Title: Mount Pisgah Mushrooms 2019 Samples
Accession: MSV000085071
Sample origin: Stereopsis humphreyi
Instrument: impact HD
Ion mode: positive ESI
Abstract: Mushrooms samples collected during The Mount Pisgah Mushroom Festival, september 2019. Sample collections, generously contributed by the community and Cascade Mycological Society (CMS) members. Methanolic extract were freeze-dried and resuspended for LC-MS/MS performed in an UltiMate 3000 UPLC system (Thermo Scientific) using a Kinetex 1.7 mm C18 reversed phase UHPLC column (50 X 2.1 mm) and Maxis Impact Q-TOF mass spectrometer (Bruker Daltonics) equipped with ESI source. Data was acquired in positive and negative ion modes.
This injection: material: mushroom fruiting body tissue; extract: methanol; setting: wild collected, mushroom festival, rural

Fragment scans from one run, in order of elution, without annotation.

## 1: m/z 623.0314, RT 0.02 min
269.9218 4
289.9299 6
331.9431 9
351.9477 6
393.9624 18
413.9684 14
415.9641 12
455.9837 16
457.9765 4
475.9899 16
477.9857 32
478.9791 5
540.0039 92
541.0067 10
558.0154 31
623.0326 100

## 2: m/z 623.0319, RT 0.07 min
289.9301 5
331.9438 8
393.9633 16
413.9693 10
415.9655 10
455.9821 17
457.9774 5
475.9887 15
477.9849 32
478.9829 4
540.0038 83
541.0072 9
558.0140 25
623.0323 100

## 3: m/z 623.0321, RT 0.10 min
289.9296 4
331.9427 9
351.9504 7
393.9634 17
413.9676 9
415.9662 13
455.9827 14
457.9779 5
475.9906 19
477.9853 30
540.0038 81
541.0071 12
558.0142 26
623.0316 100

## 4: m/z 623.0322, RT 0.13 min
289.9279 5
331.9442 6
351.9503 4
393.9645 18
413.9709 14
415.9664 11
455.9819 14
457.9797 5
475.9908 17
477.9851 33
540.0041 83
541.0038 9
558.0169 24
623.0308 100

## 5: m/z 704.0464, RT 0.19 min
88.0801 5
602.0354 4
622.0238 16
644.0129 100
645.0159 12

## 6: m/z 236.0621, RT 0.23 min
148.9864 56
149.9883 3
150.9879 3
162.0191 100
163.0218 4
164.0177 5
176.0365 2
177.0441 48
192.0703 3
236.0613 14

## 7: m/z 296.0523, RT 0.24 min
86.0646 25
104.0776 100
105.0820 4
112.8674 5
114.8663 4
117.9778 17
119.9780 2
161.9723 57
162.9754 5
163.9712 6
166.9998 2
185.0091 3
236.9747 25
238.9738 2
296.0530 8

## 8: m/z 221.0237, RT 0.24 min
103.0099 6
104.0775 80
105.0813 5
133.0107 22
138.0768 19
141.0643 7
142.0656 8
146.0442 100
147.0478 13
160.0605 7
162.0726 5
171.0732 7
201.0835 7

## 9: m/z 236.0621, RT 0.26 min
84.0126 28
93.0133 7
130.0238 29
148.9860 61
149.9895 4
150.9845 4
162.0198 100
163.0217 6
164.0177 7
176.0385 4
177.0441 60
178.0475 6
179.0430 2
192.0697 3
234.1326 2
236.0614 14

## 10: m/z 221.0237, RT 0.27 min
60.0440 4
94.0390 5
103.0243 3
104.0774 100
105.0818 5
133.0108 11
138.0773 17
139.0806 4
142.0704 3
146.0441 63
147.0486 8
161.0682 7

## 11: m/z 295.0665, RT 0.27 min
86.0648 17
104.0775 95
105.0815 4
112.8668 12
114.8658 5
117.9781 34
119.9764 3
161.9719 100
162.9741 12
163.9709 7
166.9987 4
185.0125 9
206.8642 2
212.8301 3
236.9757 21
295.0680 5

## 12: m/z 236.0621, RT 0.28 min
68.0163 2
84.0125 12
93.0143 2
130.0234 12
148.9863 60
150.9861 3
162.0197 100
163.0220 5
164.0188 5
177.0449 51
178.0456 2
179.0423 3
192.0673 3
236.0619 14

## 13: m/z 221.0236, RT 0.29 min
86.0643 3
90.0238 3
95.0292 7
104.0774 100
105.0806 7
120.0510 3
133.0101 14
138.0768 26
146.0443 82
147.0461 21
149.0846 4
153.1151 3
161.0680 12
176.0867 3

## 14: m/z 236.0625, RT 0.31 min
68.0166 4
83.0291 3
84.0123 78
84.0485 2
86.0283 3
93.0137 18
101.0401 3
102.0246 5
130.0240 72
131.0275 2
148.9866 46
149.9892 2
162.0197 100
163.0227 4
164.0182 5
176.0370 4
177.0443 42
178.0498 2
192.0686 2
236.0624 12

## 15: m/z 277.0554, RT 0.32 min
70.0322 20
84.0125 47
86.0288 25
104.0772 19
118.0591 14
120.0533 18
128.0540 11
129.0395 20
130.0237 100
140.9882 20
145.9955 15
147.0508 25
148.0362 12
151.0236 28
152.0485 15
175.0986 17
200.0668 33
208.0434 11
216.1065 20
221.0033 23
234.0683 31
277.0527 15

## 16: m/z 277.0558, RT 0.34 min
70.0315 11
84.0124 45
86.0285 11
86.0645 10
102.0256 10
120.0533 10
123.0279 8
128.0532 8
129.0403 8
130.0239 100
131.0282 8
132.0752 8
140.9865 15
147.0521 21
148.0361 18
152.0467 9
166.0645 7
198.0567 9
200.0662 32
201.0694 8
216.1074 7
258.0930 14

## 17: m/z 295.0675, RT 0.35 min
70.0312 15
84.0126 39
86.0652 29
104.0778 32
120.0540 100
124.9897 18
130.0236 71
136.0515 14
140.0455 14
147.0512 15
148.0341 13
151.0096 26
159.0565 34
161.9712 17
166.0648 29
185.0117 14
191.0615 45
192.0387 40
212.1090 19
230.1224 73
235.0483 13
258.1180 15

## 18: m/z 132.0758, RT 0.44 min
69.0349 9
72.0497 3
77.0044 10
84.0122 31
85.0166 3
86.0646 100
87.0626 2
102.0169 5
103.0244 14
104.0283 3
105.0143 3

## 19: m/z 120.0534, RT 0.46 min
65.0021 2
77.0056 56
78.0093 5
91.0236 38
92.0249 7
93.0377 4
95.0177 24
102.0163 8
103.0244 100
104.0273 11
105.0154 41
106.0194 5
118.0373 5
120.0533 12

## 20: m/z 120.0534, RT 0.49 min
65.0049 8
77.0052 54
78.0090 5
80.0186 3
91.0234 62
92.0265 5
93.0396 3
95.0191 26
96.0238 3
102.0160 13
103.0256 100
104.0290 17
105.0154 42
106.0173 3
118.0376 16
120.0524 18

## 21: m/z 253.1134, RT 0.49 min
68.0155 5
70.0312 7
83.0284 8
84.0125 96
85.0152 3
93.0141 24
95.0298 5
109.0219 11
110.0427 10
116.0423 9
120.0535 14
124.0124 14
130.0242 3
136.0506 5
143.0584 4
144.0407 100
145.0450 5
153.0530 3
161.0691 6
176.0711 8
195.0935 5
210.1041 6

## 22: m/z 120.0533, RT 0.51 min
65.0057 2
77.0056 55
78.0099 6
91.0232 54
92.0276 5
93.0370 3
94.0346 3
95.0181 22
96.0238 2
102.0167 7
103.0244 100
104.0277 14
105.0152 42
106.0165 4
117.0313 5
118.0369 10
120.0526 18

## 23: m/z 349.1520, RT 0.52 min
84.0127 17
86.0286 14
109.0113 25
111.0269 11
120.0537 79
121.0572 9
128.0555 22
130.0237 65
152.0465 34
166.0646 31
176.0599 19
179.0611 9
194.0718 34
198.0589 10
204.0582 10
221.0850 53
222.0694 100
239.0972 73
240.0813 83
242.0951 9
257.1081 11
349.1504 18

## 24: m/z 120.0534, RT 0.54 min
77.0058 54
78.0094 6
80.0172 3
91.0235 41
92.0240 3
93.0392 5
95.0181 18
96.0226 4
102.0172 8
103.0250 100
104.0285 13
105.0158 34
106.0196 7
118.0369 6
120.0536 19

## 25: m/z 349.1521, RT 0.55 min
84.0127 21
86.0279 11
109.0112 20
110.0424 9
111.0275 14
120.0534 86
121.0561 10
128.0555 15
130.0237 58
152.0470 33
166.0651 31
176.0597 15
179.0606 13
194.0729 35
198.0570 12
221.0855 33
222.0694 100
239.0971 82
240.0815 78
246.1081 10
257.1095 18
349.1514 14

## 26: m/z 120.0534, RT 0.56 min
77.0055 52
78.0118 3
91.0228 40
92.0266 5
93.0394 3
94.0464 2
95.0186 19
102.0177 13
103.0250 100
104.0281 18
105.0160 38
106.0184 5
118.0371 9
120.0536 23

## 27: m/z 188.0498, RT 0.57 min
86.0639 8
91.0236 24
115.0266 30
116.0331 6
117.0303 16
118.0378 100
119.0404 4
120.0465 2
127.0305 3
142.0404 27
143.0477 68
144.0545 26
145.0377 2
145.0564 2
146.0364 35
147.0398 6
155.0390 6
170.0384 10
188.0477 2

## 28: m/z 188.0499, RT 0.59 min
86.0650 7
91.0230 18
115.0255 47
116.0308 10
117.0312 16
118.0374 100
119.0413 6
127.0259 3
128.0261 3
132.0756 3
140.0296 3
142.0402 26
143.0477 71
144.0553 23
145.0614 3
146.0350 36
147.0376 4
155.0356 7
170.0375 13
188.0512 3

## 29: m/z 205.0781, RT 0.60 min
86.0645 7
91.0229 8
95.0293 8
115.0260 22
117.0320 14
118.0372 100
119.0392 8
120.0285 5
130.0391 18
132.0546 30
142.0399 20
143.0478 44
144.0558 44
145.0578 5
146.0357 100
147.0390 8
155.0375 6
159.0684 15
162.0794 8
163.0872 6
170.0373 18
188.0494 15

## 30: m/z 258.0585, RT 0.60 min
70.0303 28
83.0280 17
84.0130 84
86.0281 44
86.0643 26
104.0772 28
110.0413 18
111.0268 15
112.0585 21
124.0126 100
124.9728 43
128.0530 14
129.0389 24
130.0235 58
132.0764 17
138.0387 16
152.0497 10
184.0522 35
184.0878 19
228.1156 14
242.1322 16
256.1508 13
